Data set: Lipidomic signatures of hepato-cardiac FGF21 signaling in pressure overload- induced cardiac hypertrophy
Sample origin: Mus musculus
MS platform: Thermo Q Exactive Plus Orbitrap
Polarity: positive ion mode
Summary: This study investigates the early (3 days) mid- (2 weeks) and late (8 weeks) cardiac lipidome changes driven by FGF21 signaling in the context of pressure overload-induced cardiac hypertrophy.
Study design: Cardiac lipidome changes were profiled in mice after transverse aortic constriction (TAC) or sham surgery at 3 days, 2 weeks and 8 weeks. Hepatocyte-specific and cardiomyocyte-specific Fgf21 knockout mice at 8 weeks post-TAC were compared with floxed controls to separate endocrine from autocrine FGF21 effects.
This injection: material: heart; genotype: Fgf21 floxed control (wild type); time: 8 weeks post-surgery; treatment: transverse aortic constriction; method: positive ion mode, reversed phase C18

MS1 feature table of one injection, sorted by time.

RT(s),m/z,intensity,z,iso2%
8,280.2212,3.3e5,-,-
12,310.2126,3.0e5,-,-
15,259.1654,3.1e5,-,-
19,189.1026,3.3e5,-,-
23,283.2381,3.0e5,-,-
25,308.1969,3.3e5,-,-
29,307.2129,3.7e5,-,-
29,284.1970,3.1e5,-,-
31,186.1279,3.6e5,-,-
32,198.1241,8.2e5,-,-
32,159.1212,3.5e5,-,-
34,161.1368,6.1e5,-,-
34,166.0862,4.7e5,-,-
36,285.3345,4.2e5,-,-
36,151.1120,3.5e5,-,-
38,170.0664,1.0e6,-,-
38,249.2154,4.5e5,-,-
38,163.0868,3.9e5,-,-
40,184.0822,9.5e5,-,-
40,348.0704,6.0e5,-,-
40,299.1816,4.5e5,-,-
40,231.1607,3.9e5,-,-
40,264.1820,2.8e5,-,-
42,209.2014,3.4e5,-,-
42,268.2382,3.1e5,-,-
44,304.2020,3.2e5,-,-
46,186.1684,3.4e5,-,-
48,348.3261,9.2e5,-,-
50,222.1687,6.5e5,-,-
50,836.5955,6.2e5,-,-
50,265.1660,4.4e5,-,-
50,193.1531,3.7e5,-,-
51,170.1290,3.9e5,-,-
55,557.3991,7.3e5,-,-
55,304.2384,3.9e5,-,-
57,245.1942,3.7e5,-,-
57,281.2223,3.6e5,-,-
63,158.1370,3.1e5,-,-
67,245.1762,3.4e5,-,-
68,162.1123,4.6e5,-,-
70,309.2172,3.7e5,-,-
74,170.1371,3.7e5,-,-
76,233.1287,3.5e5,-,-
78,319.2493,3.9e5,-,-
78,228.1497,3.3e5,-,-
80,228.1344,3.7e5,-,-
80,180.1578,3.3e5,-,-
82,321.2761,3.2e5,-,-
82,259.1653,3.0e5,-,-
84,263.1947,3.3e5,-,-
86,202.1803,3.5e5,-,-
87,187.1079,4.0e5,-,-
87,211.1555,3.5e5,-,-
89,308.1968,3.4e5,-,-
89,158.1370,3.3e5,-,-
89,183.1688,3.3e5,-,-
93,304.2020,3.8e5,-,-
97,178.0865,4.1e5,-,-
97,275.1866,3.8e5,-,-
97,236.2122,3.7e5,-,-
97,285.1809,3.7e5,-,-
99,231.1606,3.4e5,-,-
101,188.1647,3.0e5,-,-
106,236.1397,3.7e5,-,-
106,189.1025,3.6e5,-,-
106,228.1498,3.5e5,-,-
106,197.1845,3.4e5,-,-
106,159.1211,3.2e5,-,-
108,158.0966,4.3e5,-,-
112,238.1074,4.3e5,-,-
112,557.3992,4.1e5,-,-
112,256.1909,4.0e5,-,-
114,216.1709,4.7e5,-,-
114,283.2380,3.9e5,-,-
114,170.1290,3.8e5,-,-
114,193.0974,3.8e5,-,-
114,252.1788,3.6e5,-,-
116,310.2239,4.4e5,-,-
116,321.2536,4.2e5,-,-
116,293.2448,3.9e5,-,-
116,198.1968,3.7e5,-,-
116,321.2762,3.4e5,-,-
116,272.2122,3.3e5,-,-
116,249.2155,3.2e5,-,-
118,307.2016,3.8e5,-,-
120,256.1657,3.4e5,-,-
121,235.1889,2.9e5,-,-
123,152.0709,3.7e5,-,-
123,231.1606,3.4e5,-,-
123,236.1949,3.1e5,-,-
125,162.1126,5.2e5,-,-
125,268.2382,3.6e5,-,-
129,283.2016,4.0e5,-,-
131,265.2101,5.3e5,-,-
131,162.1029,4.3e5,-,-
131,319.2493,3.9e5,-,-
131,236.1397,3.7e5,-,-
133,188.1647,3.5e5,-,-
137,193.1531,4.0e5,-,-
137,317.2337,3.6e5,-,-
138,285.3345,3.7e5,-,-
138,151.1313,3.1e5,-,-
140,340.3939,5.9e5,-,-
140,249.2155,4.1e5,-,-
140,313.2122,3.4e5,-,-
140,210.1239,3.1e5,-,-
140,256.1657,2.9e5,-,-
142,280.2212,3.3e5,-,-
144,193.1612,3.9e5,-,-
146,231.1606,3.6e5,-,-
155,259.1655,3.9e5,-,-
165,271.1653,7.6e5,-,-
165,159.1130,6.6e5,-,-
165,267.2292,6.0e5,-,-
165,241.1660,5.7e5,-,-
165,275.1867,5.0e5,-,-
165,265.1660,4.7e5,-,-
165,228.1345,4.5e5,-,-
165,284.1970,4.4e5,-,-
165,180.1579,4.1e5,-,-
165,278.2419,3.9e5,-,-
165,188.1648,3.6e5,-,-
165,270.1815,3.4e5,-,-
167,216.1709,7.5e5,-,-
167,239.1584,7.4e5,-,-
167,181.1449,6.3e5,-,-
167,293.2447,6.0e5,-,-
167,285.1809,5.7e5,-,-
167,321.2537,5.7e5,-,-
167,187.1079,5.7e5,-,-
167,307.2493,5.5e5,-,-
167,223.1555,5.4e5,-,-
167,224.1869,5.3e5,-,-
167,307.2129,5.3e5,-,-
167,268.2383,4.6e5,-,-
167,170.1290,4.5e5,-,-
167,252.1788,4.5e5,-,-
167,283.2381,4.5e5,-,-
167,198.1968,4.3e5,-,-
167,170.1371,4.3e5,-,-
167,245.1763,4.2e5,-,-
167,293.1860,4.0e5,-,-
167,263.1948,3.9e5,-,-
167,242.1500,3.9e5,-,-
167,197.1845,3.7e5,-,-
167,157.0973,3.7e5,-,-
169,193.0975,3.8e5,-,-
182,280.2383,3.5e5,-,-
186,557.3991,5.6e5,-,-
188,310.2125,3.7e5,-,-
189,573.4410,3.6e5,-,-
191,543.3836,5.0e5,-,-
191,661.4934,4.0e5,-,-
193,163.0868,4.8e5,-,-
193,180.1578,3.8e5,-,-
193,617.4674,3.6e5,-,-
195,228.1498,4.5e5,-,-
195,263.1947,4.0e5,-,-
195,170.1290,4.0e5,-,-
195,267.2292,3.9e5,-,-
197,340.3938,5.8e5,-,-
197,702.6234,5.6e5,-,-
197,285.3344,4.8e5,-,-
197,682.6547,4.6e5,-,-
197,193.0974,3.9e5,-,-
197,880.6217,3.8e5,-,-
201,331.2493,4.1e5,-,-
203,236.1397,4.9e5,-,-
203,275.1754,4.2e5,-,-
203,264.2150,4.1e5,-,-
203,259.1654,3.6e5,-,-
203,159.1211,3.5e5,-,-
205,281.2223,4.7e5,-,-
205,307.2016,4.3e5,-,-
205,284.1969,3.3e5,-,-
206,242.1500,4.1e5,-,-
206,198.1967,3.9e5,-,-
210,317.2337,4.9e5,-,-
210,151.1120,3.6e5,-,-
212,681.6514,8.4e5,-,-
212,320.2809,4.5e5,-,-
212,202.1804,4.4e5,-,-
212,661.4936,3.9e5,-,-
214,319.2493,4.7e5,-,-
214,307.2128,4.2e5,-,-
216,321.2537,4.7e5,-,-
218,213.1680,5.0e5,-,-
218,245.1942,4.5e5,-,-
218,236.2122,4.3e5,-,-
218,284.1969,3.7e5,-,-
219,262.1996,5.5e5,-,-
219,280.2382,4.3e5,-,-
219,256.1656,3.9e5,-,-
221,285.2366,5.3e5,-,-
223,269.1761,4.8e5,-,-
223,275.1754,4.6e5,-,-
223,152.1265,4.5e5,-,-
223,193.1612,4.3e5,-,-
223,152.0709,4.2e5,-,-
225,817.7236,4.3e5,-,-
225,221.2014,3.7e5,-,-
227,263.1947,4.3e5,-,-
229,162.1126,6.1e5,-,-
229,193.0974,4.3e5,-,-
229,216.1709,4.2e5,-,-
229,198.1128,3.6e5,-,-
230,265.2101,5.0e5,-,-
230,279.1816,4.5e5,-,-
230,253.2104,4.3e5,-,-
230,259.1654,4.0e5,-,-
234,320.2809,4.4e5,-,-
236,241.1660,4.9e5,-,-
236,304.2384,4.8e5,-,-
236,198.1967,4.5e5,-,-
238,283.2380,4.3e5,-,-
238,338.3418,4.0e5,-,-
238,310.2126,3.8e5,-,-
240,209.2014,4.2e5,-,-
240,263.1391,3.6e5,-,-
240,242.1500,3.5e5,-,-
242,162.1028,4.5e5,-,-
242,233.1287,4.2e5,-,-
242,170.1371,4.1e5,-,-
242,249.2155,3.3e5,-,-
243,284.1969,3.8e5,-,-
245,221.2014,3.6e5,-,-
247,268.2383,4.9e5,-,-
249,309.2173,5.3e5,-,-
249,307.2129,4.1e5,-,-
251,186.1279,4.6e5,-,-
251,297.2289,4.0e5,-,-
251,193.1531,3.4e5,-,-
253,152.0709,4.3e5,-,-
253,262.2028,4.1e5,-,-
255,331.2493,5.2e5,-,-
255,236.1398,3.8e5,-,-
255,193.1612,3.8e5,-,-
257,293.1860,4.9e5,-,-
257,272.2122,3.9e5,-,-
258,211.1556,4.0e5,-,-
260,162.1124,6.1e5,-,-
260,543.3837,4.7e5,-,-
260,252.1788,4.3e5,-,-
262,157.0973,4.6e5,-,-
268,163.0868,4.7e5,-,-
272,228.1498,4.8e5,-,-
272,242.1500,4.0e5,-,-
274,162.1124,5.8e5,-,-
274,218.1543,4.7e5,-,-
274,228.1345,4.1e5,-,-
275,282.2176,4.7e5,-,-
275,279.1816,4.7e5,-,-
275,307.2492,4.6e5,-,-
275,340.3939,4.5e5,-,-
275,307.2129,4.4e5,-,-
275,162.1028,4.3e5,-,-
275,189.1026,3.9e5,-,-
275,238.1995,3.6e5,-,-
277,236.1868,8.5e5,-,-
277,152.1265,4.5e5,-,-
279,880.6218,3.7e5,-,-
281,319.2606,4.0e5,-,-
283,193.0974,4.1e5,-,-
285,816.5550,8.7e5,-,-
285,826.5371,6.4e5,-,-
285,307.2017,4.1e5,-,-
287,223.1555,5.4e5,-,-
287,262.1551,5.0e5,-,-
287,321.2762,4.4e5,-,-
287,197.1844,3.6e5,-,-
289,864.5915,7.0e5,-,-
289,162.1117,5.3e5,-,-
289,267.2292,3.8e5,-,-
300,782.5613,7.3e5,-,-
300,868.5271,4.4e5,-,-
302,235.1889,4.2e5,-,-
304,162.1122,5.7e5,-,-
304,244.2020,5.6e5,-,-
304,241.1660,4.6e5,-,-
304,183.1574,4.0e5,-,-
306,322.2126,5.4e5,-,-
306,268.2383,5.0e5,-,-
306,281.2223,4.8e5,-,-
306,170.1371,4.0e5,-,-
307,222.1680,7.3e5,-,-
307,230.1865,5.3e5,-,-
307,256.1909,4.9e5,-,-
307,282.2176,4.2e5,-,-
309,255.1816,5.4e5,-,-
309,340.3939,5.2e5,-,-
313,320.2446,5.1e5,-,-
313,238.1075,5.0e5,-,-
313,307.2493,4.7e5,-,-
313,280.2383,4.1e5,-,-
315,800.7257,8.1e5,-,-
317,163.0868,4.5e5,-,-
319,304.2384,4.8e5,-,-
319,283.2381,3.9e5,-,-
323,291.2068,5.6e5,-,-
323,319.2494,4.9e5,-,-
323,193.1612,4.8e5,-,-
323,243.1858,4.7e5,-,-
323,223.1556,4.2e5,-,-
324,178.0865,4.7e5,-,-
324,152.0709,3.9e5,-,-
326,239.1584,4.5e5,-,-
326,245.1942,4.4e5,-,-
328,281.2223,4.8e5,-,-
332,714.5079,9.9e5,-,-
332,601.5200,5.3e5,-,-
332,285.3345,4.8e5,-,-
334,253.2387,4.9e5,-,-
334,262.1551,4.2e5,-,-
336,197.2016,4.6e5,-,-
336,293.1860,4.5e5,-,-
338,162.1125,5.6e5,-,-
338,880.6229,5.5e5,-,-
338,252.1821,5.0e5,-,-
338,178.1076,4.9e5,-,-
338,275.1866,4.6e5,-,-
340,293.2448,4.7e5,-,-
340,253.2104,4.6e5,-,-
340,285.2366,4.5e5,-,-
340,208.1527,4.3e5,-,-
340,256.1910,4.1e5,-,-
340,162.1028,4.0e5,-,-
341,792.5705,6.0e5,-,-
341,309.2172,4.6e5,-,-
341,340.3939,4.3e5,-,-
341,321.2762,4.1e5,-,-
343,283.2016,4.2e5,-,-
343,163.0868,4.2e5,-,-
343,304.2020,3.9e5,-,-
349,226.1203,8.3e5,-,-
349,201.7637,7.7e5,-,-
351,1027.7234,7.2e5,-,-
351,928.5929,6.1e5,-,-
351,844.5245,4.3e5,-,-
355,764.5594,1.0e6,-,-
355,864.6237,7.7e5,-,-
355,1058.7284,5.6e5,-,-
355,1033.7344,5.3e5,-,-
357,385.2738,9.2e5,-,-
359,193.1612,3.8e5,-,-
360,262.1551,3.9e5,-,-
360,295.2492,3.5e5,-,-
362,303.2179,5.2e5,-,-
362,642.6305,4.0e5,-,-
362,307.2492,3.7e5,-,-
364,162.0915,5.6e5,-,-
364,193.1450,4.7e5,-,-
364,322.2126,4.1e5,-,-
364,213.1236,4.0e5,-,-
364,285.2366,3.8e5,-,-
364,162.1028,3.8e5,-,-
366,285.3345,5.2e5,-,-
366,213.1680,5.1e5,-,-
366,218.1541,5.0e5,-,-
366,271.2017,4.8e5,-,-
366,309.2172,4.5e5,-,-
366,291.2543,4.4e5,-,-
366,321.2537,4.3e5,-,-
366,244.2020,3.8e5,-,-
368,895.6190,9.4e5,-,-
368,186.1239,7.3e5,-,-
368,173.1287,5.6e5,-,-
368,200.1396,5.5e5,-,-
368,253.2274,5.4e5,-,-
368,279.1704,5.3e5,-,-
368,289.2023,5.2e5,-,-
368,320.2332,5.1e5,-,-
368,396.3322,4.8e5,-,-
368,157.1700,4.8e5,-,-
368,290.1863,4.4e5,-,-
368,281.2223,4.3e5,-,-
368,307.2128,4.0e5,-,-
368,209.1844,4.0e5,-,-
368,241.1659,3.9e5,-,-
368,170.1371,3.6e5,-,-
370,282.1812,9.3e5,-,-
370,800.7261,8.8e5,-,-
370,230.1501,5.6e5,-,-
370,338.3417,4.7e5,-,-
370,245.1942,4.3e5,-,-
370,189.1024,4.3e5,-,-
370,193.0973,4.2e5,-,-
370,183.1574,3.8e5,-,-
372,792.7168,6.5e5,-,-
372,300.2070,4.0e5,-,-
374,911.5772,1.0e6,1,-
378,623.4798,6.5e5,-,-
380,1003.7233,5.4e5,-,-
380,804.5525,5.0e5,-,-
382,760.5298,1.1e6,1,-
382,222.1682,5.7e5,-,-
382,151.1119,3.7e5,-,-
384,768.5932,8.6e5,-,-
384,150.1028,4.2e5,-,-
384,279.2373,4.1e5,-,-
384,162.1027,3.7e5,-,-
